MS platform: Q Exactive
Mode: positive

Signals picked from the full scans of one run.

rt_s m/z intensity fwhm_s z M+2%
362 571.166 7.3e4 22 - -
362 139.080 7.0e4 51 - -
362 85.028 7.0e4 42 - -
362 483.149 6.4e4 42 - -
362 598.140 6.3e4 52 - -
362 377.118 4.5e4 22 - -
362 349.163 4.5e4 30 - -
362 150.065 4.4e4 6 - -
363 408.113 4.4e5 68 - -
363 590.173 2.2e5 46 - -
363 185.056 2.0e5 36 - -
363 204.100 1.8e5 22 - -
363 74.060 1.5e5 40 - -
363 156.066 1.4e5 25 - -
363 540.137 1.3e5 45 - -
363 334.124 1.0e5 27 - -
363 229.099 9.3e4 19 - -
363 218.102 9.0e4 30 - -
363 444.119 8.4e4 22 - -
363 156.123 6.3e4 19 - -
363 118.065 6.1e4 7 - -
363 114.091 5.3e4 138 - -
363 310.113 5.1e4 22 - -
363 307.076 5.1e4 22 - -
363 125.090 4.9e4 71 - -
363 440.139 4.4e4 25 - -
363 386.073 4.2e4 10 - -
365 72.044 3.1e5 45 - -
365 558.146 2.6e5 46 1 -
365 134.035 1.5e5 25 - -
365 306.099 1.2e5 37 - -
365 121.063 6.5e4 46 - -
365 342.103 6.2e4 24 - -
365 217.107 5.4e4 9 - -
365 485.150 5.1e4 9 - -
365 99.055 4.9e4 72 - -
366 142.098 2.4e5 22 - -
366 122.070 1.0e5 39 - -
366 576.157 8.0e4 25 - -
366 276.071 7.5e4 31 - -
366 708.234 5.5e4 33 - -
368 102.058 1.4e5 30 - -
368 649.210 1.1e5 30 - -
368 203.025 8.4e4 19 - -
369 321.140 1.5e5 21 - -
369 358.197 1.0e5 43 - -
369 228.232 5.1e4 31 - -
369 376.087 4.7e4 34 - -
369 589.177 4.5e4 19 - -
369 83.085 3.8e4 54 - -
371 84.044 4.7e5 49 - -
371 273.071 7.3e4 52 - -
371 138.055 6.7e4 33 - -
371 190.050 5.9e4 50 - -
371 249.071 5.6e4 52 - -
371 193.143 4.3e4 13 - -
371 126.055 3.9e4 32 - -
372 709.230 2.1e5 34 1 -
372 612.154 1.1e5 46 - -
372 156.067 8.4e4 21 - -
372 473.264 7.7e4 174 - -
372 218.085 7.0e4 55 - -
372 126.074 6.7e4 43 - -
372 695.214 6.4e4 24 - -
372 259.092 5.4e4 12 - -
372 286.139 4.5e4 9 - -
372 313.175 4.1e4 15 - -
374 115.123 7.7e4 69 - -
374 336.109 6.8e4 27 - -
374 511.028 5.0e4 10 - -
374 271.074 4.6e4 15 - -
375 311.108 1.0e5 56 - -
375 103.052 8.2e4 33 - -
375 102.028 7.8e4 34 - -
375 275.074 7.1e4 45 - -
375 327.103 6.9e4 48 - -
375 394.145 5.7e4 42 - -
375 432.236 4.4e4 9 - -
375 139.050 4.3e4 48 - -
375 337.104 4.1e4 25 - -
377 531.168 8.2e4 26 - -
377 101.115 6.4e4 96 - -
377 394.097 5.4e4 48 - -
377 230.066 4.8e4 18 - -
378 498.126 2.8e5 66 - -
378 484.146 2.1e5 51 - -
378 331.153 1.6e5 41 - -
378 438.123 1.4e5 46 - -
378 341.155 9.5e4 22 - -
378 497.128 7.7e4 57 - -
378 494.100 5.6e4 27 - -
378 186.124 4.4e4 65 - -
380 412.108 2.1e5 54 - -
380 721.505 6.1e4 77 - -
380 457.303 6.1e4 71 - -
380 424.089 4.8e4 13 - -
380 280.136 4.0e4 11 - -
381 128.143 8.0e4 39 - -
383 128.071 4.9e4 33 - -
383 175.090 4.8e4 81 - -
383 118.123 4.5e4 18 - -
383 120.101 4.1e4 12 - -
383 586.225 3.9e4 18 - -
384 90.091 1.2e5 38 - -
386 587.221 1.5e5 42 1 -
386 434.092 1.1e5 32 - -
386 569.211 3.9e4 9 - -
387 481.194 7.5e4 32 - -
387 139.087 3.8e4 11 - -
389 319.065 1.0e5 51 - -
389 152.057 9.6e4 18 - -
389 474.089 4.1e4 32 - -
390 113.107 7.5e4 36 - -
390 423.141 5.9e4 27 - -
390 383.118 5.0e4 36 - -
392 286.104 4.8e4 26 - -
392 163.133 4.3e4 62 - -
393 146.045 3.3e5 17 - -
393 166.071 1.2e5 27 - -
393 180.050 7.9e4 20 - -
393 128.034 7.0e4 26 - -
393 499.129 5.7e4 68 - -
393 379.134 3.9e4 12 - -
395 173.165 5.4e4 27 - -
395 229.154 5.3e4 38 - -
395 193.143 4.0e4 48 - -
396 191.103 1.3e5 42 - -
396 201.051 6.1e4 21 - -
396 440.084 5.9e4 11 - -
396 305.134 5.6e4 53 - -
396 152.047 5.5e4 42 - -
396 441.270 4.0e4 47 - -
396 256.092 3.8e4 23 - -
398 202.082 2.4e5 20 - -
398 214.032 9.6e4 38 - -
398 291.129 8.5e4 26 - -
398 134.081 6.5e4 26 - -
398 221.121 6.1e4 30 - -
398 190.035 4.1e4 41 - -
398 420.149 4.0e4 26 - -
398 160.097 4.0e4 48 - -
399 209.077 1.3e5 54 - -
399 311.167 9.7e4 18 - -
399 322.106 4.9e4 15 - -
399 338.134 4.8e4 12 - -
399 229.199 3.8e4 12 - -
401 304.150 2.1e5 20 - -
401 125.035 1.5e5 17 - -
401 276.119 8.7e4 20 - -
401 371.315 4.7e4 54 - -
402 203.139 3.6e5 21 1 -
402 236.064 1.1e5 18 - -
402 348.161 7.8e4 12 - -
402 230.027 7.5e4 33 - -
402 150.076 6.1e4 35 - -
402 157.170 5.7e4 44 - -
402 214.099 4.2e4 20 - -
402 118.050 4.0e4 51 - -
404 190.082 2.3e5 23 - -
404 311.037 5.9e4 26 - -
404 198.124 4.3e4 24 - -
405 401.049 4.5e5 57 1 -
405 423.031 1.2e5 44 - -
405 489.033 4.0e4 12 - -
407 245.026 1.9e5 32 - -
407 163.071 1.2e5 20 - -
407 329.095 6.8e4 44 - -
407 283.053 6.4e4 56 - -
407 195.024 5.1e4 30 - -
408 290.134 1.8e5 14 - -
408 232.043 1.7e5 53 - -
408 296.148 1.6e5 14 - -
408 347.108 1.2e5 38 1 104
408 400.053 1.2e5 56 - -
408 211.012 1.1e5 20 - -
408 162.998 1.0e5 44 - -
408 281.098 8.7e4 26 - -
408 261.000 5.5e4 38 - -
408 247.042 4.3e4 41 - -
410 267.008 3.9e5 38 1 -
410 511.028 9.4e4 30 - -
410 412.147 4.5e4 9 - -
411 339.150 1.4e5 26 - -
411 471.031 7.3e4 33 - -
411 196.022 6.2e4 26 - -
411 454.061 5.3e4 45 - -
411 410.130 4.4e4 24 - -
413 466.119 3.3e5 27 1 -
413 244.079 9.9e4 33 - -
413 534.187 6.8e4 14 - -
413 282.982 6.4e4 38 - -
413 120.061 6.3e4 15 - -
413 528.173 5.6e4 15 - -
413 222.116 5.3e4 42 - -
413 470.152 5.3e4 15 - -
413 428.139 4.4e4 38 - -
414 234.097 4.5e5 30 1 -
414 72.081 3.1e5 21 - -
414 194.118 1.6e5 247 - -
414 288.203 5.6e4 29 - -
